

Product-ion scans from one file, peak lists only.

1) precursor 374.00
Top [> 70 %]: [80.000 40.000]
High [30–70 %]: [122.000]
Mid [10–30 %]: [192.000 324.000]
